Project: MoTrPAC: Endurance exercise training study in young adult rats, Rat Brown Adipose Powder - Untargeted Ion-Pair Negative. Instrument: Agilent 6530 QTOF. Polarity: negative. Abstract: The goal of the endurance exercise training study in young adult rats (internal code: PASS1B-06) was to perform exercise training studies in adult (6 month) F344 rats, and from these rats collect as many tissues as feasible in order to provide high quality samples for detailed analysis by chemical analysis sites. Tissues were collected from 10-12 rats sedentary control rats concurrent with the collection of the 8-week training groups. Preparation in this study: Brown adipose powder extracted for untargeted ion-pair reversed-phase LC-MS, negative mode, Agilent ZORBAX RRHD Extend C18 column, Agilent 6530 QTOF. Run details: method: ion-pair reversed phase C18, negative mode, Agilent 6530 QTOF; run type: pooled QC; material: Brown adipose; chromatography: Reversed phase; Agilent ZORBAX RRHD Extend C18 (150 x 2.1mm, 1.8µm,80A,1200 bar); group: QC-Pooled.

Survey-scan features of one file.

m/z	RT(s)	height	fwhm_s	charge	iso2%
323.185	829	4.4e3	5	-	-
1038.019	829	3.9e3	28	-	-
761.037	829	2.5e3	7	-	-
510.267	829	2.3e3	4	-	-
665.020	830	2.9e3	7	-	-
581.008	830	2.8e3	11	-	-
662.023	830	2.3e3	12	-	-
498.289	831	7.8e3	7	1	-
496.304	831	6.0e3	7	-	-
988.267	831	4.3e3	7	1	-
724.034	831	2.4e3	8	-	-
391.288	831	2.4e3	23	-	-
911.761	832	1.1e4	9	-	-
744.027	832	2.9e3	7	-	-
627.018	832	2.7e3	8	-	-
661.014	832	2.7e3	5	-	-
484.276	832	2.6e3	10	-	-
389.308	832	2.2e3	28	-	-
287.121	833	1.1e4	6	-	-
407.278	833	3.8e3	5	-	-
731.020	833	2.6e3	8	-	-
717.021	833	2.5e3	11	-	-
774.046	833	2.2e3	11	-	-
1081.716	835	7.7e3	8	-	-
471.264	835	4.4e3	17	-	-
368.216	835	3.2e3	7	-	-
472.259	835	2.5e3	8	-	-
1127.059	835	2.3e3	6	-	-
1169.053	835	2.2e3	11	-	-
1187.063	835	2.2e3	11	-	-
1033.010	837	2.8e3	9	1	-
391.274	837	2.5e3	10	-	-
1007.001	837	2.5e3	6	-	-
769.015	837	2.4e3	10	-	-
665.004	837	2.2e3	7	-	-
953.005	838	5.2e3	10	-	-
484.257	838	3.2e3	6	-	-
834.019	838	2.2e3	11	-	-
741.008	839	2.6e3	14	-	-
911.729	840	1.1e4	10	-	-
920.210	840	4.3e3	7	-	-
401.323	840	4.3e3	6	-	-
389.293	840	3.4e3	10	-	-
100.929	840	3.4e3	30	-	-
280.148	840	3.3e3	10	-	-
1161.014	840	2.6e3	7	-	-
1075.017	840	2.4e3	7	-	-
742.010	840	2.2e3	7	-	-
826.753	842	1.2e4	10	-	-
1081.678	842	9.8e3	10	-	-
1109.017	842	3.2e3	7	-	-
980.997	842	3.1e3	9	1	-
1175.018	842	3.1e3	13	-	-
1041.005	842	3.0e3	7	-	-
1163.017	842	2.9e3	7	1	-
1141.020	842	2.8e3	6	-	-
1029.008	842	2.7e3	10	-	-
1189.015	842	2.6e3	10	-	-
1067.014	842	2.4e3	6	-	-
1085.025	842	2.4e3	6	-	-
1015.002	842	2.3e3	10	-	-
973.003	842	2.3e3	6	-	-
868.030	843	4.3e3	10	-	-
1063.013	843	3.0e3	10	-	-
1061.008	843	3.0e3	10	-	-
1131.013	843	2.8e3	10	-	-
1073.009	843	2.7e3	14	-	-
1177.019	843	2.7e3	7	-	-
1055.016	843	2.5e3	7	1	-
1051.014	843	2.4e3	11	-	-
1117.009	844	4.3e3	8	-	-
1167.011	844	2.9e3	11	-	-
955.000	844	2.8e3	9	-	-
468.260	844	2.2e3	11	-	-
1098.991	845	3.6e3	7	-	-
115.916	845	3.3e3	42	-	-
1195.016	845	3.0e3	11	-	-
456.284	845	2.2e3	4	-	-
1181.002	846	3.6e3	29	-	-
1080.993	846	3.4e3	32	-	-
1090.996	846	3.3e3	31	-	-
497.142	846	3.0e3	4	-	-
1086.021	846	2.3e3	11	-	-
1142.999	847	3.7e3	28	-	-
534.236	847	3.7e3	5	-	-
449.311	847	3.0e3	5	-	-
467.265	847	2.9e3	18	-	-
1022.995	847	2.9e3	39	-	-
1062.992	847	2.8e3	6	-	-
986.992	847	2.5e3	26	1	-
295.122	847	2.4e3	7	-	-
1028.993	848	3.6e3	22	-	-
1020.994	848	2.9e3	40	-	-
1190.026	848	2.4e3	12	-	-
131.939	848	2.2e3	22	-	-
1116.996	849	4.1e3	28	-	-
1124.990	849	3.9e3	6	-	-
1153.000	849	3.4e3	32	-	-
1158.997	849	3.3e3	29	-	-
1084.996	849	3.2e3	33	-	-
1185.003	849	3.2e3	31	-	-
1108.993	849	3.1e3	28	-	-
1182.002	849	2.5e3	5	-	-
1081.669	850	1.0e4	18	-	-
471.241	850	7.4e3	16	-	-
1132.998	850	3.8e3	29	-	-
1118.998	850	3.7e3	26	-	-
1189.001	850	3.6e3	29	-	-
1195.003	850	3.5e3	25	-	-
1121.000	850	3.5e3	17	-	-
1072.996	850	3.4e3	28	-	-
1054.996	850	3.3e3	30	-	-
1069.000	850	3.2e3	25	-	-
249.137	850	3.0e3	6	-	-
1026.994	850	2.8e3	34	-	-
1058.008	850	2.7e3	10	-	-
1051.999	850	2.6e3	5	-	-
1031.999	850	2.4e3	7	-	-
918.985	850	2.3e3	32	-	-
1016.250	851	4.7e3	7	1	-
1197.001	851	3.9e3	27	-	-
1182.998	851	3.6e3	13	-	-
1129.002	851	3.5e3	39	-	-
1076.986	851	3.5e3	7	-	-
1149.005	851	3.3e3	35	-	-
1162.997	851	3.2e3	33	-	-
1074.991	851	3.1e3	10	-	-
992.987	851	2.8e3	35	-	-
988.989	851	2.7e3	38	-	-
494.267	851	2.7e3	8	-	-
947.994	851	2.4e3	7	-	-
958.987	851	2.4e3	27	-	-
1157.002	852	3.6e3	28	-	-
1137.000	852	3.5e3	32	-	-
1139.001	852	3.5e3	30	-	-
1044.990	852	3.3e3	31	-	-
1094.996	852	3.3e3	28	-	-
1171.013	852	3.3e3	20	-	-
1006.990	852	3.2e3	27	-	-
1105.002	852	3.1e3	43	-	-
1008.996	852	2.9e3	31	-	-
1104.015	852	2.6e3	10	-	-
1179.000	853	3.6e3	31	-	-
1064.988	853	3.5e3	13	-	-
1187.009	853	3.4e3	35	-	-
1062.996	853	3.2e3	11	-	-
1120.023	853	2.9e3	6	-	-
564.270	854	1.0e4	5	-	-
1166.642	854	7.4e3	18	-	-
1122.975	854	4.9e3	38	-	-
283.124	854	4.4e3	7	-	-
1110.999	854	3.8e3	31	-	-
1112.999	854	3.8e3	24	-	-
1086.999	854	3.8e3	28	-	-
1058.993	854	3.4e3	28	-	-
1082.995	854	3.4e3	27	-	-
1056.998	854	3.0e3	38	-	-
1004.992	854	2.9e3	25	-	-
954.001	854	2.8e3	43	1	-
1012.988	854	2.7e3	34	-	-
553.277	854	2.7e3	5	-	-
974.989	854	2.7e3	23	-	-
964.990	854	2.5e3	27	-	-
936.987	854	2.2e3	30	-	-
1154.997	855	3.9e3	28	-	-
1166.999	855	3.8e3	28	-	-
1151.004	855	3.6e3	40	-	-
1070.992	855	3.4e3	31	-	-
1028.003	855	3.3e3	36	-	-
1036.994	855	3.3e3	27	-	-
1100.995	855	3.2e3	30	-	-
1178.018	855	3.1e3	38	-	-
1016.992	855	2.9e3	19	-	-
1034.992	855	2.9e3	28	-	-
1014.991	855	2.9e3	29	-	-
996.988	855	2.7e3	30	-	-
966.989	855	2.4e3	30	-	-
996.695	856	1.1e4	18	-	-
484.255	856	4.5e3	25	-	-
1136.010	856	3.9e3	42	-	-
1118.009	856	3.6e3	35	-	-
1102.997	856	3.4e3	30	-	-
1130.998	856	3.4e3	28	1	-
1092.999	856	3.4e3	38	-	-
573.289	856	3.4e3	23	-	-
1194.010	856	3.3e3	38	-	-
1043.001	856	3.2e3	38	-	-
402.281	856	3.1e3	51	-	-
1050.996	856	3.1e3	17	-	-
1066.995	856	3.1e3	28	-	-
1018.003	856	3.0e3	34	-	-
1012.001	856	2.8e3	11	-	-
1046.996	856	2.8e3	23	-	-
1056.986	856	2.7e3	10	-	-
295.214	856	2.7e3	5	-	-
225.916	856	2.7e3	15	-	-
968.994	856	2.4e3	28	-	-
390.296	856	2.4e3	28	-	-
925.997	856	2.2e3	26	-	-
434.268	857	6.5e3	5	1	-
992.258	857	5.0e3	7	1	-
1052.002	857	3.9e3	31	-	-
1038.991	857	3.9e3	36	-	-
1124.996	857	3.8e3	19	1	90
1114.010	857	3.6e3	37	-	-
1088.988	857	3.5e3	22	-	-
1161.001	857	3.5e3	34	-	-
1144.999	857	3.5e3	31	1	98
1172.999	857	3.5e3	28	1	104
1070.002	857	3.4e3	29	-	-
1078.996	857	3.4e3	29	1	-
1188.011	857	3.4e3	37	-	-
1114.996	857	3.4e3	28	-	-
1007.998	857	3.3e3	37	-	-
1190.998	857	3.3e3	32	-	-
1165.000	857	3.3e3	30	-	-
1074.008	857	3.3e3	37	-	-
1056.005	857	3.2e3	32	-	-
1046.989	857	3.2e3	15	1	-
1030.996	857	3.0e3	28	-	-
1052.989	857	3.0e3	17	-	-
1018.990	857	3.0e3	28	-	-
1000.995	857	2.9e3	22	-	-
1040.992	857	2.9e3	25	-	-
516.232	857	2.8e3	5	-	-
901.992	857	2.5e3	23	-	-
990.992	857	2.5e3	24	-	-
686.178	857	2.3e3	6	-	-
952.997	858	5.4e3	23	-	-
1094.010	858	3.9e3	40	-	-
1168.011	858	3.8e3	40	1	-
1196.016	858	3.7e3	32	-	-
1016.001	858	3.7e3	36	-	-
1198.012	858	3.3e3	35	-	-
1040.013	858	3.2e3	7	-	-
1082.009	858	3.2e3	44	-	-
1084.013	858	3.1e3	26	-	-
998.004	858	3.1e3	31	1	-
1022.003	858	3.0e3	35	-	-
958.000	858	2.7e3	28	-	-
1002.992	858	2.6e3	31	-	-
970.991	858	2.5e3	30	-	-
942.003	858	2.3e3	28	-	-
266.201	859	5.7e3	5	-	-
1084.003	859	3.8e3	25	-	-
1023.997	859	3.5e3	29	-	-
456.290	859	3.5e3	4	1	-
1076.006	859	3.5e3	21	1	-
1130.012	859	3.4e3	46	-	-
1140.007	859	3.4e3	43	1	-
1160.012	859	3.4e3	22	-	-
1107.000	859	3.4e3	36	-	-
1034.003	859	3.4e3	38	-	-
1150.009	859	3.3e3	32	-	-
1171.008	859	3.2e3	19	-	-
1060.006	859	3.1e3	34	-	-
919.993	859	2.7e3	39	1	-
938.992	859	2.4e3	33	-	-
1037.987	860	5.5e3	42	-	-
972.235	860	4.9e3	7	1	-
1048.008	860	3.7e3	19	-	-
1088.010	860	3.7e3	27	-	-
1102.007	860	3.6e3	37	-	-
1064.005	860	3.6e3	36	-	-
1193.003	860	3.5e3	30	-	-
1096.008	860	3.5e3	38	1	97
527.294	860	3.4e3	5	-	-
1162.017	860	3.4e3	21	-	-
1180.009	860	3.3e3	39	-	-
1144.011	860	3.3e3	40	-	-
1054.007	860	3.3e3	28	-	-
1110.010	860	3.3e3	40	-	-
329.194	860	3.3e3	6	-	-
1093.006	860	3.0e3	9	-	-
1092.019	860	2.9e3	8	-	-
972.990	860	2.7e3	26	-	-
956.991	860	2.2e3	30	-	-
1030.001	861	3.8e3	27	-	-
1116.010	861	3.7e3	31	-	-
1050.005	861	3.7e3	33	-	-
1066.004	861	3.7e3	38	-	-
1134.012	861	3.6e3	37	-	-
1148.009	861	3.6e3	30	-	-
1086.009	861	3.6e3	24	-	-
1138.012	861	3.5e3	38	-	-
981.993	861	3.5e3	27	-	-
1120.996	861	3.4e3	18	-	-
1104.006	861	3.4e3	29	-	-
1190.010	861	3.3e3	39	-	-
1128.007	861	3.3e3	30	-	-
1032.002	861	3.3e3	31	-	-
1013.998	861	3.2e3	34	-	-
1070.017	861	3.2e3	10	-	-
988.000	861	3.1e3	26	-	-
965.995	861	3.1e3	31	-	-
1075.000	861	2.9e3	23	-	-
141.011	861	2.9e3	52	-	-
1000.001	861	2.7e3	35	-	-
972.003	861	2.6e3	40	-	-
944.001	861	2.5e3	35	-	-
933.997	861	2.5e3	40	1	102
950.989	861	2.4e3	32	-	-
960.993	861	2.3e3	35	-	-
352.231	861	2.3e3	32	-	-
744.925	862	3.7e3	4	-	-
1042.002	862	3.5e3	22	-	-
1003.999	862	3.4e3	33	-	-
1002.000	862	3.3e3	36	-	-
1036.005	862	3.3e3	35	-	-
1005.999	862	3.2e3	32	-	-
1182.015	862	3.2e3	36	1	105
1154.008	862	3.1e3	42	-	-
1158.008	862	3.1e3	30	-	-
1172.009	862	3.1e3	41	-	-
989.999	862	3.1e3	36	-	-
951.994	862	2.9e3	24	-	-
985.998	862	2.8e3	41	-	-
967.998	862	2.8e3	26	-	-
963.998	862	2.8e3	33	-	-
937.993	862	2.5e3	39	-	-
350.111	863	1.2e4	5	-	-
572.290	863	5.5e3	23	-	-
605.034	863	5.0e3	4	-	-
520.060	863	4.5e3	4	-	-
538.277	863	4.0e3	8	-	-
1068.006	863	3.6e3	34	-	-
1170.010	863	3.5e3	33	-	-
690.010	863	3.5e3	4	-	-
993.994	863	3.5e3	25	1	90
774.982	863	3.4e3	5	-	-
307.146	863	3.3e3	5	-	-
991.994	863	3.2e3	42	-	-
1192.010	863	3.2e3	41	-	-
1164.015	863	3.1e3	33	-	-
928.001	863	2.7e3	29	-	-
917.988	863	2.2e3	25	-	-
399.306	863	2.2e3	27	-	-
1090.006	864	4.2e3	33	-	-
567.296	864	4.1e3	6	1	-
1062.002	864	3.7e3	34	-	-
1156.009	864	3.4e3	37	-	-
977.993	864	3.2e3	30	-	-
1043.999	864	3.2e3	29	-	-
945.996	864	3.1e3	28	-	-
1032.993	864	3.1e3	24	-	-
1018.273	864	2.9e3	8	-	-
973.999	864	2.9e3	36	-	-
916.000	864	2.3e3	18	-	-
309.141	865	5.9e3	12	1	-
440.142	865	4.3e3	6	-	-
1072.005	865	3.8e3	35	-	-
1178.005	865	3.6e3	23	-	-
1078.003	865	3.4e3	39	-	-
1120.004	865	3.4e3	21	-	-
1142.011	865	3.4e3	40	-	-
1106.005	865	3.4e3	22	-	-
1092.004	865	3.2e3	14	-	-
1020.002	865	2.9e3	40	-	-
975.997	865	2.8e3	36	-	-
947.995	865	2.7e3	30	-	-
959.997	865	2.6e3	36	-	-
939.998	865	2.5e3	34	-	-
968.984	865	2.4e3	10	-	-
899.989	865	2.4e3	19	-	-
503.296	866	6.9e3	6	1	-
132.919	866	5.3e3	64	-	-
1146.889	866	4.9e3	10	1	-
544.257	866	4.4e3	22	-	-
1122.007	866	3.8e3	38	-	-
566.290	866	3.7e3	4	-	-
1186.010	866	3.6e3	37	-	-
1166.008	866	3.6e3	41	-	-
1108.008	866	3.4e3	39	-	-
1058.003	866	3.4e3	19	-	-
1112.010	866	3.4e3	36	-	-
1152.008	866	3.2e3	40	-	-
1024.995	866	2.9e3	28	-	-
969.998	866	2.9e3	29	-	-
895.992	866	2.4e3	20	-	-
931.990	866	2.4e3	25	-	-
556.261	866	2.2e3	20	-	-
450.337	866	2.2e3	5	-	-
891.965	867	1.1e4	10	1	19
503.362	867	9.6e3	5	-	-
976.944	867	8.4e3	9	-	-
948.238	867	8.3e3	6	1	19
520.268	867	8.1e3	5	-	-
617.272	867	6.7e3	7	1	25
702.247	867	6.5e3	7	1	19
872.194	867	6.5e3	8	1	-
389.293	867	6.0e3	40	-	-
957.169	867	5.3e3	8	1	-
1010.000	867	3.6e3	35	-	-
1039.998	867	3.4e3	25	-	-
955.997	867	3.2e3	33	-	-
1012.001	867	3.0e3	11	-	-
961.987	867	2.9e3	11	-	-
913.992	867	2.2e3	30	-	-
787.220	868	6.8e3	8	1	21
1061.912	868	6.5e3	12	-	-
